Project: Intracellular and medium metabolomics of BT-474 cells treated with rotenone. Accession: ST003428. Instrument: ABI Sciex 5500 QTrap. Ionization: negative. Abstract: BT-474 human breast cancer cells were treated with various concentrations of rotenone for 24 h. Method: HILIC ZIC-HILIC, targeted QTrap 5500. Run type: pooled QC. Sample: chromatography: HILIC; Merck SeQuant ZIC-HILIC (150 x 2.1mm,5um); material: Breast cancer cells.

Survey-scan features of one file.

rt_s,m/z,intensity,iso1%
46,269.249,1.8e3,-
79,253.217,4.8e3,-
81,255.230,4.8e4,-
83,195.045,1.7e4,-
84,93.035,4.1e4,-
87,227.202,1.1e4,-
105,93.035,4.3e6,-
105,195.045,2.7e6,-
106,269.249,1.2e4,-
122,78.960,1.6e2,-
147,93.035,3.3e5,-
147,195.045,2.1e5,-
155,87.009,6.5e2,-
160,88.052,4.4e5,-
161,73.030,9.2e4,-
161,78.960,3.1e2,-
173,87.009,3.3e2,-
187,93.035,1.2e3,-
203,44.998,1.1e6,-
210,59.014,7.5e5,-
227,147.045,1.6e6,-
244,78.960,1.6e2,-
245,78.960,1.6e2,-
268,408.011,1.3e2,-
281,408.011,6.0e2,-
297,78.960,3.1e2,-
301,408.011,1.3e2,-
311,78.960,1.6e2,-
317,78.960,3.0e2,-
331,79.957,3.8e3,-
335,408.011,1.2e2,-
337,78.960,3.3e2,-
342,78.960,4.1e2,-
348,99.009,2.1e3,-
355,78.960,3.3e2,-
364,87.009,4.1e3,-
369,120.012,4.4e4,-
369,408.011,4.1e2,-
380,88.040,1.2e5,-
382,88.040,1.5e5,-
385,102.056,4.2e6,-
385,128.035,1.4e6,-
385,88.040,1.4e5,-
385,99.009,3.1e3,-
386,79.957,1.7e4,-
396,115.004,3.8e5,-
397,88.040,1.9e6,-
399,115.004,5.4e5,-
401,88.040,2.0e6,-
402,115.004,3.4e5,-
403,79.957,2.0e3,-
404,78.960,1.9e2,-
408,74.007,3.6e2,-
415,73.033,1.9e4,-
415,99.009,3.4e3,-
416,78.960,2.0e2,-
435,74.007,1.9e5,-
435,115.004,9.3e3,-
436,120.012,7.1e5,-
439,115.004,1.1e4,-
455,71.014,6.0e3,-
457,115.004,1.5e4,-
467,408.011,6.3e1,-
503,71.014,6.5e4,-
734,173.009,2.8e3,-
736,111.009,2.2e4,-
771,131.083,3.2e6,-
771,156.078,2.1e5,-
